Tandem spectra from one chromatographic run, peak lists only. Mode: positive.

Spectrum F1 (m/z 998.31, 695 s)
strong (>30%): 226.95 267.00 285.01 286.01 294.93 355.07 356.07 357.07 359.03 371.10 373.10 445.12 998.29
medium (5-30%): 149.05 241.09 281.05 287.49 299.07 337.83 342.01 343.02 353.91 354.99 391.91 401.94 415.04 429.09 446.12 447.13 452.34 460.90 524.40 574.34 605.89 695.92 928.34

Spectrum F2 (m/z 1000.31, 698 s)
strong (>30%): 223.06 226.95 265.96 283.05 285.01 297.08 299.06 355.07 359.03 371.10 429.09 430.91 519.13
medium (5-30%): 149.05 197.98 225.07 231.07 241.09 243.13 245.25 269.01 300.06 301.07 357.07 358.98 372.10 373.12 401.93 420.88 431.09 432.09 445.12 481.00 573.17 797.66 963.33

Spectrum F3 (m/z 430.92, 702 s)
strong (>30%): 226.95
medium (5-30%): 147.78 158.96 173.65 178.60 186.16 217.10 294.94 388.67 415.25 429.17 429.27 429.32 429.38 431.24
weak (<5%): 128.43 148.77 149.77 161.58 166.09 174.07 177.11 206.04 228.96 245.06 261.14 299.12 310.14 347.73 361.11 373.16 389.26 415.31 417.27 428.27 429.23

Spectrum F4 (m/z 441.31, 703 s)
strong (>30%): 441.30
medium (5-30%): 129.99 170.05 187.06 218.89 231.08 266.97 275.12 303.16 304.97 308.99 311.86 363.23 371.16 384.76 399.27 401.32 406.22 438.24 438.29 438.50 439.30 439.78
weak (<5%): 151.97 176.72 227.01 236.98 261.12 274.14 333.13 337.14 371.22 439.24 440.96 441.00 441.17

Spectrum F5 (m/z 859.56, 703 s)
strong (>30%): 226.95 859.54
medium (5-30%): 122.10 158.96 178.99 183.10 213.20 217.10 240.07 261.05 265.96 269.96 293.23 295.19 304.97 308.24 316.20 327.12 336.92 362.93 380.90 389.09 405.37 414.22 431.92 441.31 446.98 447.90 556.85 624.84 711.07 722.65 726.80 792.63 857.63 859.46

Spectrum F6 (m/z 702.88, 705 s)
strong (>30%): 158.97 226.95 362.93 430.91 498.90
medium (5-30%): 100.84 118.14 147.17 216.92 223.91 226.49 226.98 242.94 254.91 265.96 294.94 315.85 357.21 401.94 402.00 432.92 438.18 441.29 461.04 484.08 499.92 507.63 566.04 566.89 567.11 631.81 641.22 661.62 680.99 699.26 699.62

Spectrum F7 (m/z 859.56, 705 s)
strong (>30%): 362.93 859.54
medium (5-30%): 200.95 226.95 228.96 242.93 292.94 304.98 336.93 345.24 381.20 427.28 430.92 435.99 439.31 441.30 447.90 448.94 453.89 490.38 533.45 537.90 574.59 583.88 584.91 624.84 687.56 719.84 721.79 810.87 815.14 830.03 832.24 856.59 857.50 857.65

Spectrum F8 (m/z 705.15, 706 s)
strong (>30%): 226.95 430.92 705.13
medium (5-30%): 151.53 158.97 184.14 189.08 195.91 200.95 227.92 264.52 280.26 294.94 298.97 362.93 363.92 391.91 431.91 435.19 439.21 498.90 499.90 502.92 527.00 568.87 569.31 570.39 590.89 634.87 639.40 665.29 701.23 701.39 702.39 703.42 705.48

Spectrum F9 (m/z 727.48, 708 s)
strong (>30%): 727.46
medium (5-30%): 123.10 158.96 165.09 206.99 226.95 254.94 265.96 271.17 294.94 312.30 354.89 362.94 378.92 404.67 407.37 416.13 420.22 420.88 420.90 430.91 459.92 469.93 495.32 503.03 507.82 537.90 557.06 646.37 655.36 659.64 673.91 687.44 687.50 725.45 727.71

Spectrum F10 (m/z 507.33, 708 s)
strong (>30%): 507.32
medium (5-30%): 100.78 188.99 200.10 214.12 219.09 232.98 236.90 244.12 258.80 261.12 265.97 291.24 304.97 350.67 365.13 369.05 370.81 374.17 381.29 393.20 412.28 437.23 437.32 438.24 441.29 471.26 475.31 496.34 504.31 504.38 505.28 505.32 507.02 507.20 507.44

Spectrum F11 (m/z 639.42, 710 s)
strong (>30%): 639.41
medium (5-30%): 106.95 129.99 133.98 165.01 200.96 216.94 221.18 226.95 227.95 228.95 287.15 311.29 315.17 362.92 379.91 387.24 393.03 393.22 422.87 432.92 436.87 481.26 533.29 569.31 580.50 585.43 592.30 637.37 637.45 639.34
weak (<5%): 368.96 370.12 371.16 459.84 636.65

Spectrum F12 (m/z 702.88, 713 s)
strong (>30%): 158.97 226.95 430.91
medium (5-30%): 120.98 194.30 218.97 220.11 228.97 242.93 252.87 256.96 294.95 312.30 358.14 362.92 371.05 382.09 406.00 419.22 430.08 431.91 481.27 498.90 499.90 566.88 635.88 636.87 656.91 664.10 669.45 692.82 699.21 699.59 700.24 702.54 702.58

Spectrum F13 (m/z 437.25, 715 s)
strong (>30%): 437.24
medium (5-30%): 129.99 141.99 171.15 188.61 190.17 195.12 203.35 216.93 232.98 234.90 251.16 265.96 282.99 283.18 303.60 305.00 327.53 337.13 340.42 349.20 361.49 363.16 369.08 371.16 390.18 408.24 420.39 421.71 423.94 434.24 435.20 436.99 437.08 437.19 437.33

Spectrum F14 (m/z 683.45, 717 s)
strong (>30%): 683.44
medium (5-30%): 95.08 174.94 200.96 209.04 225.05 226.95 230.63 255.05 265.97 281.05 287.00 308.50 326.17 345.98 356.07 359.03 361.03 372.97 411.90 421.24 476.02 476.94 543.68 563.09 584.34 613.34 617.46 632.84 636.32 679.41 680.77 681.37 681.41 681.53 683.60

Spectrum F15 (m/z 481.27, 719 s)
strong (>30%): 481.26
medium (5-30%): 123.11 207.18 216.94 228.95 232.98 235.65 265.96 281.02 298.19 304.97 306.14 311.30 322.14 335.74 337.18 343.02 343.14 343.22 377.19 406.25 413.15 421.24 440.29 441.29 442.30 446.78 452.02 453.33 461.28 472.60 478.27 478.59 479.25 479.29 479.42

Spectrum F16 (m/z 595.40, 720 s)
strong (>30%): 595.38
medium (5-30%): 99.89 155.07 173.12 175.16 200.11 213.02 226.95 230.11 234.44 253.07 253.57 285.06 288.79 336.93 347.01 355.06 362.93 385.25 392.94 468.94 475.56 498.89 509.26 523.30 525.29 529.25 530.93 547.27 556.46 592.24 592.39 593.29 593.33 593.37 593.51

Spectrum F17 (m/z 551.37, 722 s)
strong (>30%): 551.36
medium (5-30%): 100.04 102.81 104.03 121.68 158.96 169.08 183.06 210.04 215.09 254.64 283.12 298.35 312.13 349.13 362.93 381.16 397.93 413.13 426.22 454.22 456.13 464.52 467.15 481.26 482.26 483.27 485.27 548.35 548.39 548.56 548.86 549.34 549.42 549.54 551.62

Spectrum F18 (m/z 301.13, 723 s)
strong (>30%): 301.13
medium (5-30%): 134.83 177.12 181.40 216.90 225.62 231.09 232.98 233.16 253.88 282.29 283.18 289.05 299.10 299.22 301.16
weak (<5%): 168.08

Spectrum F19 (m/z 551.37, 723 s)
strong (>30%): 481.26 551.35
medium (5-30%): 129.99 133.09 156.08 158.96 179.68 212.55 215.09 226.95 229.16 274.14 278.00 303.15 347.17 349.18 364.78 375.95 379.15 406.13 425.21 425.24 438.18 465.26 469.22 477.78 482.28 487.30 503.27 549.22 549.33 549.52 551.17 551.24 551.30 551.63

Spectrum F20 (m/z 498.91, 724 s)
strong (>30%): 226.95
medium (5-30%): 99.06 128.27 129.56 129.99 156.99 158.96 159.97 160.84 172.11 201.00 226.91 227.96 244.96 265.96 283.18 287.14 294.48 294.95 304.97 362.92 415.23 416.33 430.91 447.68 455.31 457.27 457.32 458.95 463.29 496.26 496.29 496.33 497.23 497.29 499.22

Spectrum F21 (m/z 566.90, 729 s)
strong (>30%): 158.96 226.95 294.94 362.93 430.92
medium (5-30%): 169.95 209.04 227.95 236.98 243.94 258.19 265.96 288.65 295.98 302.42 325.22 327.25 344.28 346.57 356.65 363.93 363.96 395.14 431.92 464.86 506.58 520.57 527.30 558.36 564.34 564.61 564.84 565.24 565.34 566.58 566.62

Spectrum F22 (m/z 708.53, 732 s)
strong (>30%): 495.27 551.33 663.46 664.46 708.51
medium (5-30%): 100.89 165.01 197.98 199.81 226.95 231.10 253.24 273.20 301.04 307.13 383.14 413.32 430.92 437.23 439.20 440.20 440.94 496.27 497.27 505.94 552.34 553.33 554.40 607.39 608.39 609.40 639.41 645.54 663.52 705.56 706.46

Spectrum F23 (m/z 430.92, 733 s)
strong (>30%): 226.95
medium (5-30%): 156.99 158.97 159.97 176.98 191.11 200.58 213.07 226.91 227.95 287.06 295.95 296.98 343.22 361.17 370.74 415.25 426.58 428.26 428.41 428.74 429.25 429.32 431.26 431.30
weak (<5%): 110.02 135.54 142.42 149.03 227.00 294.93 371.24 375.19 395.20 428.30 429.17

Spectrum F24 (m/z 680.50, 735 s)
strong (>30%): 439.21 495.26 496.27 551.33 663.45 664.46
medium (5-30%): 362.94 383.14 384.15 440.21 472.90 550.66 552.33 607.39 608.40 661.46 665.46 666.47 678.48 680.51
weak (<5%): 135.00 173.25 216.30 255.00 260.29 294.51 410.96 429.09 485.12 547.17 601.13 610.41 644.58 663.32 675.69 677.42

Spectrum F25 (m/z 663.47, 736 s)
strong (>30%): 439.20 495.27 607.39 663.45
medium (5-30%): 226.95 383.14 440.21 496.27 551.33 608.39
weak (<5%): 107.09 133.10 144.94 155.14 155.17 218.11 233.12 239.66 290.57 304.56 308.11 319.75 321.07 363.17 364.19 395.10 438.41 441.23 496.67 497.29 552.33 609.40 651.87 659.98 660.48 661.65

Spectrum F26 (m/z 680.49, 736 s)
strong (>30%): 495.27 496.27 663.45 664.46
medium (5-30%): 209.04 260.10 307.12 327.08 376.19 383.14 421.24 439.20 440.21 497.27 498.92 551.33 552.34 553.33 607.39 608.40 611.68 613.34 665.46 665.77 677.44 678.43 678.48
weak (<5%): 151.10 169.95 205.01 265.96 295.20 419.22 515.28 535.53 645.76

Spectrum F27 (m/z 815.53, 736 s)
strong (>30%): 815.51
medium (5-30%): 150.13 152.99 156.14 158.97 158.99 173.13 197.97 198.74 232.92 255.23 331.25 341.05 344.95 357.08 362.93 379.91 401.94 405.93 447.90 465.43 482.82 485.31 498.90 540.91 544.97 566.88 665.59 685.44 726.46 741.87 775.45 812.56 812.65 812.76 813.66

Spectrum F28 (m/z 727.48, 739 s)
strong (>30%): 685.44 686.44
medium (5-30%): 687.44 727.46
weak (<5%): 133.09 200.95 226.96 300.97 362.92 488.51 626.00 642.43 682.00 685.36 686.34 686.59 688.45 693.57 693.91 703.45 707.47 717.52 723.17 725.51

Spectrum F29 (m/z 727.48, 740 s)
strong (>30%): 685.43 686.44 727.46
medium (5-30%): 687.44 727.52
weak (<5%): 122.10 129.99 158.96 176.68 178.86 185.04 200.97 226.95 227.13 265.96 302.94 304.98 359.29 377.83 381.30 417.00 427.84 466.99 470.95 472.92 563.99 663.46 663.87 682.66 684.60 685.08 686.61 687.04 688.44 716.00 723.62

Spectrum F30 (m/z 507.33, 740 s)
strong (>30%): 507.33
medium (5-30%): 122.07 129.58 129.99 165.01 170.10 193.10 199.10 222.28 235.15 243.12 254.28 265.95 300.90 304.97 359.12 406.25 412.83 418.59 426.19 436.33 437.24 437.37 438.21 440.15 441.21 441.30 453.45 460.22 469.32 485.19 504.83 505.11 505.53 507.20 507.42

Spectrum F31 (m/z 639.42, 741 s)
strong (>30%): 639.41
medium (5-30%): 112.04 226.95 264.33 270.98 289.12 293.70 401.51 430.91 447.90 467.82 469.94 481.27 544.40 569.32 605.92 621.80 637.39 637.45 637.61
weak (<5%): 197.98 199.09 200.11 259.05 265.98 364.94 396.45 482.99 513.28 555.27 567.42 572.34 584.06 636.47 636.68 639.35

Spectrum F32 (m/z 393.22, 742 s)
strong (>30%): 393.21
medium (5-30%): 105.63 112.05 141.14 158.96 167.03 176.60 213.57 221.33 226.95 256.96 265.96 323.06 355.26 362.71 373.28 384.34 391.15 391.21 393.13
weak (<5%): 116.59 121.00 129.99 197.98 258.98 287.15 313.67 325.06 362.20

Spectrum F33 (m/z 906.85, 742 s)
strong (>30%): 226.95 903.56
medium (5-30%): 116.53 129.67 142.07 217.11 265.96 294.94 308.98 343.91 356.08 362.93 371.09 402.92 404.06 406.22 430.92 446.11 455.29 465.22 470.92 496.94 498.91 506.84 529.86 566.89 634.87 635.88 702.86 770.85 771.03 838.83 902.66 903.12 904.56 906.83

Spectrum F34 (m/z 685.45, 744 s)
strong (>30%): 683.43 685.43
medium (5-30%): 142.06 147.12 158.97 207.04 219.10 226.96 243.12 308.18 401.96 412.84 420.89 422.88 439.22 457.28 550.80 566.90 597.33 616.36 619.41 672.63 682.46 683.21 685.58 685.63
weak (<5%): 211.00 261.16 325.00 362.93 401.24 413.02 498.91 618.50 619.53 685.22

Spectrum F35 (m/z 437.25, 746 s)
strong (>30%): 437.24
medium (5-30%): 129.99 145.87 148.58 234.00 240.15 251.08 263.13 300.98 308.99 327.86 366.95 368.99 434.20 435.16 435.22 435.29 437.51
weak (<5%): 384.82

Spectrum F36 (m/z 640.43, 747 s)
strong (>30%): 312.29 637.38 640.41
medium (5-30%): 133.09 165.01 191.68 204.99 225.96 226.95 265.97 296.20 300.98 329.25 341.31 384.09 389.30 390.18 391.20 419.23 427.49 436.94 438.42 440.94 451.20 493.27 498.91 555.35 563.30 566.91 569.31 570.33 571.23 571.32 573.38 583.90 636.09

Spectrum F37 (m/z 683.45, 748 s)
strong (>30%): 683.43
medium (5-30%): 149.05 158.97 161.15 165.09 169.39 197.97 200.94 226.95 243.94 244.12 361.02 362.92 436.37 481.32 484.72 551.34 600.97 602.80 611.40 612.90 613.35 664.45 679.41 681.39 681.71 683.23 683.61
weak (<5%): 301.11 312.29 355.93 597.34 619.53 641.54 680.47 683.66

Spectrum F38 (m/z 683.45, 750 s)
strong (>30%): 683.43
medium (5-30%): 142.06 151.97 158.97 165.03 200.95 226.95 226.98 247.21 256.97 325.07 362.92 382.30 393.87 430.91 439.20 491.34 495.25 515.24 535.30 539.41 569.89 583.06 601.30 607.41 619.52 634.93 635.61 640.39 664.45 679.41 680.45 681.42 683.29 683.35 683.62

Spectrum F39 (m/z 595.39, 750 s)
strong (>30%): 595.38
medium (5-30%): 131.99 139.07 190.93 201.10 216.92 226.95 265.98 291.03 315.18 320.88 331.30 362.93 391.89 392.15 402.95 423.58 458.95 459.12 460.32 461.27 465.48 489.02 509.27 525.29 525.35 526.28 548.26 556.85 558.25 568.39 573.15 584.37 592.30 593.35 593.43

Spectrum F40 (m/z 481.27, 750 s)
strong (>30%): 481.26
medium (5-30%): 116.59 199.21 213.01 215.09 216.92 226.95 230.93 293.17 293.40 301.27 333.21 342.86 343.98 411.23 441.30 451.23 461.41 478.24

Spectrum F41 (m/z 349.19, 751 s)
strong (>30%): 349.19
medium (5-30%): 173.47 205.04 205.19 237.62 279.16 283.23 301.17 304.27 318.17 346.25 347.07 347.12 347.22 347.26
weak (<5%): 145.97 217.04 306.69 346.97 349.12

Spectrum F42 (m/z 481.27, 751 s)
strong (>30%): 481.27
medium (5-30%): 161.14 226.96 374.84 387.97 395.15 435.23 442.32 445.20 475.33
weak (<5%): 158.96 188.11 265.96 294.17 299.20 314.19 315.22 325.06 377.11 405.56 409.18 411.54 417.00 430.92 441.30 475.06 478.22 479.28 479.40 481.22

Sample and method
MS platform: maXis
Sample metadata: run type: blank
Project: Lung cysticFibrosis tandemMS
